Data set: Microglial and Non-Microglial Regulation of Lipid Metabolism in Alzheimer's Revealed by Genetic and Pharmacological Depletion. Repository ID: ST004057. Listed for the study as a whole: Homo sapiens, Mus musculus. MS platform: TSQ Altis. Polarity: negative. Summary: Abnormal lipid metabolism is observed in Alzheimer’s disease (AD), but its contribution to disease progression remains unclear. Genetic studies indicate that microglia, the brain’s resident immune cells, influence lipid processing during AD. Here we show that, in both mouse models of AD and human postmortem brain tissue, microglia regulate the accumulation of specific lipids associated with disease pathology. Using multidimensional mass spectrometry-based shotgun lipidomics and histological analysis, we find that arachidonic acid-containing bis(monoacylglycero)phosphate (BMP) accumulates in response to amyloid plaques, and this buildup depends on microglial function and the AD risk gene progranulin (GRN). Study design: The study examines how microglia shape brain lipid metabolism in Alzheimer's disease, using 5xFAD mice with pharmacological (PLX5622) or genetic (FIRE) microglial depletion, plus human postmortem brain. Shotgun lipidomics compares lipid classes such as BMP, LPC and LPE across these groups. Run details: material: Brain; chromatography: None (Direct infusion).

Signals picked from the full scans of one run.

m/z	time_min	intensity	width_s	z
935.2	0.29	4.9e4	12	-
952.1	0.29	4.9e4	4	-
926.0	0.29	4.8e4	7	-
978.9	0.29	4.5e4	7	-
848.5	0.31	1.2e5	3	-
850.6	0.31	1.0e5	14	-
860.4	0.31	9.7e4	14	-
752.7	0.31	9.4e4	14	-
833.5	0.31	9.2e4	14	-
813.1	0.31	9.0e4	6	1
674.1	0.31	8.6e4	22	-
784.4	0.31	8.6e4	12	-
704.5	0.31	8.3e4	10	-
650.0	0.31	8.3e4	8	-
866.3	0.31	8.0e4	10	-
636.9	0.31	7.6e4	19	-
655.5	0.31	7.6e4	9	-
830.4	0.31	7.2e4	15	1
648.8	0.31	7.2e4	22	-
800.8	0.31	7.2e4	8	-
918.3	0.31	7.2e4	4	1
802.3	0.31	6.8e4	18	-
647.0	0.31	6.8e4	10	-
872.2	0.31	6.7e4	15	1
927.5	0.31	6.5e4	19	-
893.9	0.31	6.4e4	21	1
636.0	0.31	6.2e4	11	-
964.2	0.31	6.1e4	6	1
813.9	0.31	6.0e4	9	-
874.2	0.31	6.0e4	3	-
871.1	0.31	5.8e4	10	-
917.4	0.31	5.6e4	13	-
914.1	0.31	5.3e4	10	-
985.5	0.31	4.6e4	14	-
937.2	0.31	3.8e4	10	-
940.9	0.31	3.6e4	10	-
834.5	0.32	8.1e5	13	-
679.4	0.32	1.9e5	11	-
810.5	0.32	1.1e5	14	-
846.6	0.32	9.9e4	11	-
981.3	0.32	8.4e4	6	-
854.7	0.32	8.3e4	13	-
731.4	0.32	8.2e4	8	-
622.7	0.32	8.1e4	11	-
707.4	0.32	7.9e4	4	-
643.5	0.32	7.7e4	10	-
673.0	0.32	7.5e4	6	-
755.6	0.32	7.4e4	14	-
782.1	0.32	7.4e4	9	-
820.2	0.32	7.3e4	9	-
714.5	0.32	7.3e4	10	-
829.6	0.32	7.2e4	7	-
734.0	0.32	7.2e4	10	-
828.9	0.32	6.4e4	12	-
931.0	0.32	6.4e4	6	-
637.7	0.32	6.2e4	14	-
973.7	0.32	6.1e4	10	1
661.6	0.32	6.1e4	12	-
613.7	0.32	6.1e4	10	-
635.2	0.32	6.0e4	3	-
803.8	0.32	6.0e4	14	-
891.6	0.32	6.0e4	15	-
801.2	0.32	5.9e4	8	-
712.3	0.32	5.9e4	22	-
908.9	0.32	5.8e4	11	1
954.3	0.32	5.7e4	12	-
815.4	0.32	5.6e4	10	-
922.9	0.32	5.5e4	6	1
975.2	0.32	5.4e4	10	-
896.0	0.32	5.4e4	10	-
978.4	0.32	5.0e4	10	-
992.8	0.32	4.6e4	10	-
956.7	0.32	3.9e4	10	-
823.6	0.33	1.1e5	13	1
712.9	0.33	1.1e5	10	-
745.7	0.33	1.1e5	6	-
806.9	0.33	9.4e4	2	-
882.4	0.33	8.9e4	14	-
620.9	0.33	8.7e4	11	-
742.1	0.33	8.4e4	22	-
854.1	0.33	8.3e4	10	-
819.4	0.33	8.1e4	14	-
614.4	0.33	8.1e4	9	-
889.6	0.33	7.7e4	26	-
603.7	0.33	7.5e4	12	-
645.6	0.33	7.4e4	10	-
805.5	0.33	7.4e4	9	-
741.1	0.33	7.2e4	14	-
665.3	0.33	6.9e4	14	-
725.8	0.33	6.5e4	13	-
657.5	0.33	6.2e4	14	-
822.1	0.33	6.2e4	12	-
929.5	0.33	5.8e4	19	-
962.8	0.33	5.3e4	3	1
914.5	0.33	5.1e4	6	-
827.3	0.33	4.5e4	7	-
974.2	0.33	4.1e4	8	-
790.5	0.35	5.7e5	4	-
775.5	0.35	1.5e5	12	1
806.4	0.35	1.3e5	8	1
798.4	0.35	9.9e4	24	-
873.5	0.35	9.7e4	5	-
842.5	0.35	9.7e4	14	-
803.2	0.35	9.1e4	6	-
718.3	0.35	9.0e4	25	-
694.8	0.35	8.4e4	8	-
692.0	0.35	8.4e4	13	-
645.2	0.35	7.9e4	9	-
761.3	0.35	7.9e4	22	-
682.3	0.35	7.8e4	5	-
900.5	0.35	7.6e4	7	-
639.3	0.35	7.6e4	18	-
907.0	0.35	7.4e4	14	-
651.9	0.35	7.1e4	5	-
683.5	0.35	6.8e4	12	-
652.9	0.35	6.7e4	14	-
690.6	0.35	6.6e4	27	-
931.5	0.35	6.5e4	23	-
809.3	0.35	6.5e4	6	-
884.7	0.35	6.3e4	13	-
910.6	0.35	6.0e4	9	-
975.9	0.35	5.4e4	6	-
940.4	0.35	5.2e4	15	-
941.5	0.35	5.0e4	38	-
899.9	0.35	4.9e4	12	-
959.0	0.35	4.7e4	14	-
957.9	0.35	4.1e4	10	-
994.9	0.35	4.1e4	12	-
923.8	0.35	3.6e4	10	-
792.7	0.36	1.2e5	7	-
743.4	0.36	1.0e5	18	-
689.2	0.36	1.0e5	10	-
812.5	0.36	9.9e4	11	-
779.3	0.36	9.5e4	8	-
851.5	0.36	9.1e4	7	1
682.7	0.36	9.0e4	17	-
717.2	0.36	7.7e4	13	-
740.7	0.36	7.6e4	8	-
675.5	0.36	7.5e4	9	-
736.7	0.36	7.3e4	8	-
664.6	0.36	7.1e4	14	-
695.7	0.36	7.1e4	27	-
731.9	0.36	6.7e4	13	-
735.4	0.36	6.4e4	12	-
855.7	0.36	6.3e4	11	-
922.5	0.36	6.2e4	14	-
896.4	0.36	6.1e4	14	-
859.7	0.36	6.0e4	10	-
967.5	0.36	6.0e4	12	-
642.8	0.36	5.5e4	26	-
982.3	0.36	5.5e4	14	-
953.3	0.36	5.3e4	12	-
987.0	0.36	5.2e4	9	1
620.0	0.36	5.1e4	7	-
984.4	0.36	4.6e4	13	-
918.1	0.36	4.4e4	5	-
961.7	0.36	3.9e4	9	-
845.6	0.37	1.0e5	13	-
763.1	0.37	9.6e4	5	-
601.5	0.37	8.8e4	37	-
703.5	0.37	8.7e4	10	-
904.5	0.37	8.6e4	15	1
665.8	0.37	8.5e4	10	-
781.2	0.37	7.6e4	8	-
676.8	0.37	7.6e4	17	-
847.6	0.37	7.0e4	14	-
906.5	0.37	6.9e4	8	-
649.5	0.37	6.9e4	10	-
868.2	0.37	6.1e4	6	1
939.4	0.37	5.3e4	10	-
801.6	0.37	5.1e4	14	-
610.2	0.37	4.5e4	4	-
686.5	0.39	7.4e5	14	-
722.1	0.39	1.0e5	9	-
771.3	0.39	8.9e4	7	-
888.6	0.39	8.8e4	22	-
745.3	0.39	8.8e4	14	-
876.5	0.39	8.5e4	16	-
714.9	0.39	8.4e4	6	-
878.4	0.39	8.2e4	13	1
950.7	0.39	7.9e4	8	-
724.7	0.39	7.7e4	6	-
739.3	0.39	7.6e4	10	-
607.1	0.39	7.5e4	14	-
644.8	0.39	7.5e4	13	-
890.7	0.39	7.4e4	11	-
696.6	0.39	7.3e4	12	-
758.9	0.39	7.2e4	14	-
758.0	0.39	7.0e4	10	-
633.0	0.39	6.8e4	9	-
606.3	0.39	6.7e4	14	-
932.5	0.39	6.4e4	9	1
916.5	0.39	6.4e4	11	-
892.8	0.39	6.4e4	5	-
949.3	0.39	6.1e4	13	-
660.9	0.39	5.8e4	14	-
924.7	0.39	5.8e4	8	-
912.8	0.39	5.6e4	6	-
635.7	0.39	5.5e4	6	-
897.0	0.39	5.1e4	11	-
976.6	0.39	5.0e4	14	-
956.1	0.39	4.9e4	14	-
981.9	0.39	4.2e4	6	-
750.4	0.40	1.9e5	6	-
885.6	0.40	1.6e5	14	-
748.5	0.40	1.4e5	5	-
700.7	0.40	1.2e5	2	-
720.0	0.40	1.0e5	10	-
730.3	0.40	9.4e4	11	-
751.9	0.40	9.3e4	16	-
894.4	0.40	9.3e4	3	1
637.5	0.40	7.5e4	5	-
865.2	0.40	7.4e4	6	1
628.1	0.40	7.4e4	6	-
690.0	0.40	6.7e4	6	-
783.1	0.40	6.7e4	6	-
844.1	0.40	6.6e4	6	-
875.1	0.40	6.4e4	7	-
630.6	0.40	6.1e4	17	-
903.5	0.40	6.1e4	10	-
732.8	0.40	5.9e4	16	-
713.8	0.40	5.8e4	17	-
611.6	0.40	4.7e4	9	-
947.6	0.40	4.5e4	15	-
951.2	0.40	4.4e4	10	-
947.0	0.40	4.3e4	6	-
766.5	0.41	3.3e5	7	-
791.5	0.41	2.4e5	8	-
774.5	0.41	2.2e5	11	-
772.7	0.41	1.3e5	12	-
846.3	0.41	1.0e5	5	-
778.2	0.41	9.6e4	10	-
818.5	0.41	9.3e4	11	-
753.7	0.41	8.9e4	5	-
723.8	0.41	8.4e4	17	-
685.3	0.41	8.2e4	15	-
744.8	0.41	7.9e4	6	-
848.5	0.41	7.9e4	6	-
656.6	0.41	7.8e4	28	-
667.1	0.41	7.8e4	12	-
854.5	0.41	7.8e4	14	-
887.4	0.41	7.6e4	6	-
907.8	0.41	7.2e4	6	-
676.1	0.41	7.1e4	11	-
702.2	0.41	7.0e4	14	-
898.2	0.41	6.9e4	13	-
636.5	0.41	6.9e4	6	-
930.6	0.41	6.9e4	8	-
826.6	0.41	6.5e4	15	-
875.6	0.41	6.4e4	25	-
987.6	0.41	6.3e4	7	-
618.1	0.41	6.2e4	9	-
902.7	0.41	5.9e4	7	-
911.1	0.41	5.4e4	4	-
785.5	0.41	5.3e4	13	-
983.8	0.41	4.9e4	13	-
993.5	0.41	4.5e4	21	-
974.7	0.41	4.2e4	4	-
981.0	0.41	3.3e4	3	-
892.1	0.41	3.1e4	6	-
968.1	0.41	2.2e4	7	-
738.8	0.43	9.3e4	3	-
782.7	0.43	8.7e4	13	-
671.7	0.43	7.3e4	21	-
868.5	0.43	7.2e4	14	-
653.5	0.43	7.0e4	15	-
869.7	0.43	6.7e4	8	-
625.0	0.43	6.6e4	18	-
704.2	0.43	6.0e4	14	-
933.4	0.43	5.8e4	16	-
977.5	0.43	5.1e4	18	-
612.5	0.43	4.6e4	6	-
904.1	0.43	4.5e4	19	-
731.0	0.44	6.1e4	4	-
920.5	0.44	5.0e4	10	-
644.5	0.45	7.0e4	10	-
607.8	0.47	6.5e4	27	-
920.1	0.47	5.9e4	18	-
765.8	0.47	5.7e4	13	-
918.3	0.47	4.3e4	10	-
720.5	0.48	1.0e5	20	-
814.4	0.48	9.6e4	6	1
859.7	0.48	8.0e4	6	-
857.5	0.48	7.8e4	11	-
893.1	0.48	7.8e4	8	-
872.5	0.48	6.5e4	4	-
897.4	0.48	6.4e4	9	-
906.9	0.48	6.4e4	12	-
932.1	0.48	6.2e4	5	1
945.8	0.48	5.7e4	19	-
979.8	0.48	5.6e4	6	-
952.8	0.48	4.9e4	14	-
938.1	0.48	4.6e4	7	-
951.7	0.48	4.4e4	10	-
914.5	0.48	4.0e4	6	-
690.9	0.49	8.1e4	13	-
786.0	0.49	7.6e4	10	-
939.2	0.49	7.4e4	5	-
620.5	0.49	7.3e4	4	-
961.4	0.49	7.2e4	5	-
928.5	0.49	6.8e4	10	-
957.5	0.49	6.7e4	3	1
839.0	0.49	6.7e4	8	-
706.1	0.49	6.0e4	13	-
787.9	0.49	5.6e4	6	-
969.4	0.49	5.3e4	11	1
924.6	0.49	5.3e4	9	-
947.5	0.49	5.2e4	4	-
948.3	0.49	5.1e4	5	-
673.2	0.49	5.1e4	12	-
831.9	0.49	5.0e4	6	-
890.0	0.49	4.8e4	10	-
648.2	0.49	4.4e4	7	-
869.4	0.49	4.2e4	6	-
810.8	0.51	1.1e5	11	-
760.6	0.51	1.0e5	10	-
853.5	0.51	8.5e4	10	-
789.8	0.51	8.1e4	7	-
660.3	0.51	7.6e4	20	-
861.3	0.51	7.3e4	6	-
782.3	0.51	7.1e4	12	-
667.3	0.51	6.8e4	13	-
921.0	0.51	6.5e4	7	-
741.4	0.51	6.4e4	23	-
967.5	0.51	6.3e4	5	-
672.0	0.51	6.2e4	12	-
923.4	0.51	5.5e4	6	-
973.8	0.51	4.9e4	8	-
972.5	0.51	4.8e4	20	-
766.5	0.52	3.6e5	9	-
778.9	0.52	1.3e5	4	1
856.7	0.52	1.2e5	4	-
700.4	0.52	1.1e5	11	-
882.9	0.52	9.5e4	9	-
850.7	0.52	9.1e4	13	-
787.5	0.52	8.9e4	10	-
730.6	0.52	8.3e4	10	-
849.5	0.52	8.0e4	24	-
758.4	0.52	7.6e4	10	-
826.0	0.52	7.5e4	10	-
698.1	0.52	7.0e4	22	-
843.3	0.52	6.6e4	18	-
955.5	0.52	6.5e4	15	-
974.4	0.52	6.4e4	7	-
664.1	0.52	5.8e4	6	-
732.0	0.52	5.6e4	5	-
944.1	0.52	4.9e4	12	-
957.0	0.52	4.9e4	10	-
626.4	0.52	4.9e4	7	-
611.2	0.52	4.7e4	17	-
919.6	0.52	4.5e4	9	-
651.6	0.52	4.5e4	20	-
747.5	0.53	1.3e5	7	-
693.5	0.53	1.1e5	18	-
778.2	0.53	1.1e5	5	-
738.3	0.53	1.0e5	3	1
773.8	0.53	9.9e4	10	-
755.5	0.53	9.1e4	9	-
751.1	0.53	8.6e4	6	-
809.9	0.53	8.2e4	13	-
649.9	0.53	8.0e4	7	-
689.2	0.53	7.9e4	7	-
716.5	0.53	7.8e4	9	-
839.5	0.53	7.8e4	12	-
826.4	0.53	7.7e4	9	-
691.6	0.53	6.8e4	13	-
682.4	0.53	6.6e4	9	-
828.5	0.53	6.4e4	15	-
621.5	0.53	6.2e4	12	-
854.0	0.53	5.7e4	6	-
609.8	0.53	5.7e4	9	-
980.4	0.53	4.7e4	6	1
851.2	0.53	4.3e4	6	-
792.5	0.55	1.7e5	10	1
749.4	0.55	1.2e5	5	-
888.2	0.55	1.0e5	13	-
765.5	0.55	9.7e4	11	-
602.2	0.55	9.1e4	7	-
771.8	0.55	9.1e4	4	-
861.7	0.55	9.0e4	6	-
803.1	0.55	8.3e4	12	-
971.2	0.55	8.1e4	3	-
721.1	0.55	7.9e4	14	-
818.8	0.55	7.8e4	10	-
759.5	0.55	7.7e4	10	-
724.4	0.55	7.4e4	17	-
614.9	0.55	6.9e4	7	-
895.4	0.55	6.7e4	8	-
630.3	0.55	6.4e4	10	-
652.7	0.55	6.3e4	6	-
704.2	0.55	6.2e4	6	-
628.6	0.55	6.1e4	10	-
899.9	0.55	5.9e4	18	-
902.1	0.55	5.7e4	10	-
876.2	0.55	5.7e4	6	-
910.5	0.55	5.6e4	8	-
966.6	0.55	5.0e4	19	-
950.8	0.55	4.9e4	6	-
949.2	0.55	4.8e4	10	-
934.2	0.55	3.5e4	4	-
